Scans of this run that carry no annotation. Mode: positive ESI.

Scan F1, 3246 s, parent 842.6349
peak_mz Abund
184.1608 0.144
544.5478 0.045
572.6761 0.041
655.7476 0.091
656.7817 0.128
657.7285 1.000
701.7312 0.078
782.6797 0.085
784.7064 0.844

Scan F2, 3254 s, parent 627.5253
peak_mz Abund
203.1505 0.055
269.3374 0.046
270.3187 0.060
277.2502 0.061
339.3505 0.603
340.3759 1.000
341.3772 0.993
609.6728 0.042

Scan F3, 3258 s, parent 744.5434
peak_mz Abund
184.0005 0.194
601.6442 0.096
602.6930 0.193
603.6528 1.000

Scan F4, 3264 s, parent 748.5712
peak_mz Abund
146.9817 0.133
184.0731 1.000
185.0768 0.234
186.0777 0.091
624.5052 0.060

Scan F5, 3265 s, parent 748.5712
peak_mz Abund
184.0428 1.000
185.0247 0.213
186.0182 0.062
364.4023 0.084
388.4148 0.076
390.3119 0.077
623.6378 0.202
624.6526 0.626
730.6910 0.059

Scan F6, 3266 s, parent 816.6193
peak_mz Abund
183.9817 0.239
502.3971 0.080
504.5041 0.054
631.6516 1.000
675.5994 0.482
757.6624 0.044

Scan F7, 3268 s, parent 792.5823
peak_mz Abund
184.0366 1.000
185.0218 0.148
550.4802 0.050
551.4531 0.093
651.6663 0.112

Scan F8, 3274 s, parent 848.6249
peak_mz Abund
184.0148 0.662
507.1728 0.098
550.5671 0.076
566.2311 0.336
568.4828 0.168
609.8303 0.124
651.7154 0.066
663.8955 0.135
664.8080 0.162
665.7292 0.555
666.6719 0.111
707.7451 0.281
745.8344 0.077
788.6925 0.292
789.6535 1.000
790.7017 0.792
813.9254 0.067
830.8272 0.239

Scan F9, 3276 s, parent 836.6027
peak_mz Abund
184.0024 1.000
185.0385 0.221
186.0550 0.061
651.6964 0.285

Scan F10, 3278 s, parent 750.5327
peak_mz Abund
266.2999 0.041
364.3274 0.727
365.3082 1.000
366.3145 0.469
385.3628 0.222
386.3553 0.436
387.3248 0.298
731.7849 0.094
732.7291 0.374

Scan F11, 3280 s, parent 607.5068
peak_mz Abund
261.2220 0.041
265.2575 0.052
266.2733 0.043
267.2652 0.042
279.3028 1.000
309.3599 0.040
589.6688 0.128

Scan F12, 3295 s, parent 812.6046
peak_mz Abund
184.0407 1.000
185.0095 0.212
753.6695 0.415

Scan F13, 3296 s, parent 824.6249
peak_mz Abund
184.0124 1.000
184.7925 0.051
198.0878 0.044
389.3877 0.051
544.6367 0.090
625.6835 0.055
627.7363 0.215
639.7502 0.151
683.7859 0.109
764.7145 0.094
765.6641 0.400
766.6851 0.559
781.7393 0.041

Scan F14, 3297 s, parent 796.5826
peak_mz Abund
184.0262 1.000
655.7303 0.070
736.6639 0.064
737.6431 0.051
753.6577 0.199
764.6884 0.102

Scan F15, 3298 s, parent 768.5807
peak_mz Abund
184.0242 1.000
185.0111 0.187
526.4041 0.049
527.3990 0.105
627.6486 0.047

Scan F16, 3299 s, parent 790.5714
peak_mz Abund
184.0398 1.000
550.4794 0.145
605.6990 0.811
648.6698 0.043
649.6966 0.086
729.7561 0.097
730.6519 0.923
731.6627 0.291

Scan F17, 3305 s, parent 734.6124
peak_mz Abund
184.0732 1.000
185.0768 0.216
186.0775 0.161

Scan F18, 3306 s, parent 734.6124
peak_mz Abund
184.0142 1.000
184.9971 0.230
186.0046 0.158
716.7628 0.109

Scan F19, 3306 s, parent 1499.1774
peak_mz Abund
731.7351 0.412
732.7303 0.614
733.7007 0.375
746.7515 0.068
766.6993 0.573
767.6951 1.000
768.7050 0.525
780.7442 0.051
781.7988 0.104
782.7119 0.079
949.7932 0.436
950.7551 0.930
951.7747 0.673
1440.2363 0.050

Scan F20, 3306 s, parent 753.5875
peak_mz Abund
146.9818 0.335
184.0732 0.226
570.5223 0.996
571.5250 1.000
694.5148 0.247
695.5181 0.307

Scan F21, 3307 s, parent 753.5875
peak_mz Abund
613.6810 1.000
694.6944 0.699
695.6234 0.388

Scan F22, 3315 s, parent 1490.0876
peak_mz Abund
625.6473 0.046
626.8778 0.072
731.7455 0.326
732.7917 0.644
733.7953 0.334
746.1692 0.045
747.9612 0.070
758.7039 0.592
759.8281 0.632
760.7125 0.462
766.6859 0.063
767.7946 0.066
772.6701 0.080
773.8673 0.160
774.8455 0.100
941.8464 0.490
942.8605 0.718
943.9056 1.000

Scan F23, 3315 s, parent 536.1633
peak_mz Abund
147.0658 0.104
149.0449 0.641
167.0555 0.116
221.0845 0.149
223.0638 0.119
225.0429 0.067
239.0952 0.058
281.0513 1.000
299.0618 0.928
326.9660 0.150
341.0180 0.151
344.9767 0.303
355.0702 0.041
359.0290 0.151
415.0372 0.417

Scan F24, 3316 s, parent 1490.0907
peak_mz Abund
731.7189 0.462
732.7639 0.351
746.7926 0.066
758.6703 0.746
759.7098 0.727
766.5276 0.041
772.6079 0.068
773.7839 0.071
941.7616 0.841
942.8275 1.000

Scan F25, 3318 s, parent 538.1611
peak_mz Abund
147.0657 0.180
149.0449 1.000
151.0417 0.293
167.0554 0.194
221.0843 0.181
223.0656 0.132
281.0513 0.824
282.0516 0.389
283.0484 0.914
299.0616 0.736
300.0621 0.380
301.0592 0.917
328.9628 0.173
343.0156 0.170
344.9756 0.135
346.9742 0.363
361.0263 0.187
417.0349 0.661

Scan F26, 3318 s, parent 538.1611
peak_mz Abund
281.0790 0.105
282.0736 0.053
283.0365 0.146
299.0208 0.041
301.0621 0.046
505.1741 0.544
520.2596 0.058
521.2164 1.000

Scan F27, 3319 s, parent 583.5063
peak_mz Abund
135.0468 0.053
201.2253 0.055
203.2097 0.076
267.2595 0.062
269.2730 0.200
277.3085 0.058
279.3210 1.000
285.2822 0.159
287.2997 0.054
547.6577 0.049
565.6980 0.301

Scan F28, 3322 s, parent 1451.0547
peak_mz Abund
361.3340 0.084
362.4354 0.078
364.2767 0.305
365.3998 0.256
366.4071 0.135
583.6556 0.075
584.6823 0.186
585.6991 0.073
708.7233 0.080
716.6608 0.094
720.6574 0.089
724.5904 0.444
725.7087 0.961
726.7195 1.000
727.6713 0.394
948.0034 0.100
948.9607 0.248
949.9255 0.152

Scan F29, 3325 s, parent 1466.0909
peak_mz Abund
714.9531 0.045
731.7419 0.627
732.7627 0.628
734.7361 1.000
735.7531 0.651
745.6819 0.044
748.8987 0.127
749.7997 0.081
917.0931 0.113
917.8302 0.846
918.8152 0.963
1407.4351 0.040

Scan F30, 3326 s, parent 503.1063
peak_mz Abund
124.9998 0.090
147.0656 0.175
149.0448 1.000
163.0155 0.136
167.0555 0.162
221.0843 0.168
239.0951 0.074
281.0511 0.600
299.0616 0.565
326.9659 0.217
341.0178 0.083
344.9764 0.425
359.0287 0.086
415.0362 0.045
443.2561 0.062

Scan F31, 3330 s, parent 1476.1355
peak_mz Abund
734.6715 0.951
742.6797 1.000
748.7076 0.128
756.6876 0.121
917.7271 0.070
925.7135 0.048
1417.1539 0.055

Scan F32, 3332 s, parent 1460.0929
peak_mz Abund
621.3595 0.067
716.8044 0.189
717.7176 0.134
718.7307 1.000
732.7830 0.148
742.7463 0.495
743.8766 0.071
744.8337 0.133
756.8469 0.167
757.8175 0.076
758.6670 0.044
901.9143 0.093
925.8229 0.190

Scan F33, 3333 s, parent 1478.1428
peak_mz Abund
98.9839 0.046
124.9997 0.119
184.0731 1.000
185.0768 0.124

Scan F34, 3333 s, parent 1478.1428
peak_mz Abund
734.7167 0.678
735.7080 0.837
736.7031 0.383
742.6938 0.630
743.7010 1.000
744.7136 0.449
748.6967 0.086
749.6877 0.129
750.7731 0.049
756.7698 0.089
757.7150 0.122
758.7354 0.057
917.8284 0.062
918.8163 0.065
926.7949 0.054
1419.1737 0.099

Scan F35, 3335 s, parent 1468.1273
peak_mz Abund
734.7724 0.676
735.7777 1.000
736.7682 0.474
748.7928 0.096
749.7844 0.166
750.8419 0.083
918.8317 0.053
919.8701 0.042
1411.2659 0.056

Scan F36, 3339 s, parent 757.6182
peak_mz Abund
184.0570 1.000
573.6614 0.108
574.6679 0.084
697.6768 0.736
698.6495 0.453
739.7778 0.179

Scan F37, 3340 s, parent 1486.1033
peak_mz Abund
742.7666 0.781
743.7583 1.000
744.7573 0.733
756.8829 0.096
757.8378 0.086
758.8264 0.080
926.8597 0.046
927.7886 0.042
1427.2653 0.054

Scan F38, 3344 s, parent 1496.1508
peak_mz Abund
734.7854 0.682
735.7656 0.875
736.7560 0.328
748.7469 0.092
749.7903 0.122
750.8778 0.041
760.8041 0.776
761.8012 1.000
762.8097 0.387
774.7937 0.093
775.8419 0.143
776.7695 0.061
918.8757 0.059
944.8617 0.058
1436.3201 0.049
1437.3219 0.068

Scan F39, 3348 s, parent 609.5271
peak_mz Abund
161.0496 0.098
171.0501 0.076
175.0747 0.086
189.0747 0.069
201.1523 0.096
203.1252 0.135
267.2851 0.094
269.1726 0.265
279.2378 0.263
285.2354 0.259
287.2729 0.266
303.2775 0.069
305.2683 1.000
451.4810 0.095
517.5649 0.254
535.6556 0.133
573.7039 0.079
591.6553 0.584

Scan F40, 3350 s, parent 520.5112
peak_mz Abund
236.2744 0.213
256.2938 0.041
264.2923 1.000
264.9457 0.041
282.3214 0.070
490.5901 0.160

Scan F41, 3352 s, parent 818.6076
peak_mz Abund
184.0183 1.000
552.4966 0.113
677.6967 0.147
758.6982 0.061
759.7379 0.086
760.7484 0.091

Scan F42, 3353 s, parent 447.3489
peak_mz Abund
85.0490 0.271
99.1202 0.200
141.0463 0.743
148.9596 0.113
289.1060 1.000
307.1726 0.414
431.0753 0.045

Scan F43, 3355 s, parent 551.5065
peak_mz Abund
123.0177 0.076
137.1155 0.069
151.1464 0.157
221.2382 0.107
239.2215 1.000
240.2873 0.090
266.2963 0.052
295.3364 0.067
313.3382 0.056
350.6941 0.043
423.3979 0.043
493.3791 0.051
532.7045 0.295
533.5582 0.255
534.4659 0.048

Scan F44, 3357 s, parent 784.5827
peak_mz Abund
184.0602 0.565
600.6648 0.209
601.6893 0.072
723.8985 0.137
724.6813 1.000
725.6251 0.329

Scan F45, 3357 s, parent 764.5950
peak_mz Abund
184.0732 1.000
185.0768 0.418
186.0776 0.418
187.0811 0.087

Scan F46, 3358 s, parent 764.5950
peak_mz Abund
184.0249 1.000
184.9941 0.478
185.9891 0.426
186.9778 0.079
705.5941 0.500

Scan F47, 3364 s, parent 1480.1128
peak_mz Abund
719.8558 0.455
720.7614 0.721
733.5294 0.087
734.8392 0.353
735.7701 0.239
736.8306 0.317
737.8272 0.142
744.7372 0.131
745.7675 0.457
746.7908 0.325
748.9827 0.135
760.8620 1.000
762.0562 0.196
762.8218 0.120
775.8313 0.087
902.8514 0.124
918.9655 0.089
1421.4463 0.264

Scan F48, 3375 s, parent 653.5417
peak_mz Abund
142.9871 0.122
145.0356 0.116
157.0488 0.135
159.0756 0.135
169.0298 0.112
171.0608 0.118
173.0637 0.117
183.0688 0.126
185.0721 0.120
197.0734 0.117
199.0943 0.129
201.1345 0.128
213.1267 0.117
267.2594 0.114
341.3402 0.833
342.3541 1.000
343.3513 0.281
368.3299 0.152

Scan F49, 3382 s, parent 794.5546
peak_mz Abund
184.0210 0.269
651.6909 0.102
652.6965 0.685
653.6497 1.000

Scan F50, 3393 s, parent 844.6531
peak_mz Abund
183.9981 0.332
283.2302 0.064
478.4401 0.089
479.4286 0.053
504.4996 0.214
505.4462 0.059
506.4914 0.073
552.4615 0.063
588.4269 0.121
658.8224 0.042
659.6763 0.269
703.6592 1.000
784.7252 0.390
785.6998 0.227
786.7426 0.665

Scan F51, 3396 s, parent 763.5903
peak_mz Abund
184.0157 1.000
185.0200 0.362
186.0203 0.229

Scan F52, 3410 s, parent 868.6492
peak_mz Abund
504.4965 0.230
586.4976 0.053
683.7802 0.244
808.7664 0.128
810.7091 1.000

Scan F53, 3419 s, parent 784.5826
peak_mz Abund
184.0330 1.000
600.6407 0.079
723.6808 0.042
724.6697 0.423
725.6429 0.133

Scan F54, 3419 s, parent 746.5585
peak_mz Abund
184.0772 0.652
185.0504 0.088
603.7011 0.098
604.7466 0.154
605.7056 1.000
728.8866 0.045

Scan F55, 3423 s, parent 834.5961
peak_mz Abund
184.0199 0.955
550.5192 0.042
650.7220 0.140
651.6873 0.187
773.7121 0.081
774.7317 0.634
775.7161 1.000
791.6182 0.074

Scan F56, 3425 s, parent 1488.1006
peak_mz Abund
603.7327 1.000
604.7354 0.822
605.6190 0.045
743.7666 0.056
744.6633 0.632
745.7201 0.580

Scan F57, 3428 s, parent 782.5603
peak_mz Abund
184.0337 0.559
185.0043 0.065
599.6616 0.229
627.6613 0.121
723.6473 1.000

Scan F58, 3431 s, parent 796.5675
peak_mz Abund
184.0423 0.892
185.0406 0.141
529.5505 0.042
653.7130 0.132
654.7002 0.614
655.6797 1.000
737.7623 0.056

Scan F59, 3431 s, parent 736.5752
peak_mz Abund
184.0731 1.000
185.0769 0.250
186.0776 0.103

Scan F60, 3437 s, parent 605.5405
peak_mz Abund
135.0601 0.205
149.0807 0.179
151.1349 0.169
161.0959 0.162
163.1209 0.161
175.1690 0.182
246.2906 0.149
249.3023 0.209
263.2475 0.847
264.2526 0.792
265.2664 0.554
267.2814 0.578
319.3319 0.697
320.3428 1.000
321.3802 0.316
530.6694 0.337
531.6317 0.230
548.6209 0.199

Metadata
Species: Papio anubis
Acquired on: LTQ Orbitrap Velos (Thermo Scientific)
Study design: Study of how moderate maternal nutrient restriction causing intrauterine growth restriction affects fetal baboon cardiac tissue. Lipidomics of fetal heart tissue was done, with fetuses from control-fed or 70% diet-restricted mothers.
Material: fetal cardiac tissue
Dataset: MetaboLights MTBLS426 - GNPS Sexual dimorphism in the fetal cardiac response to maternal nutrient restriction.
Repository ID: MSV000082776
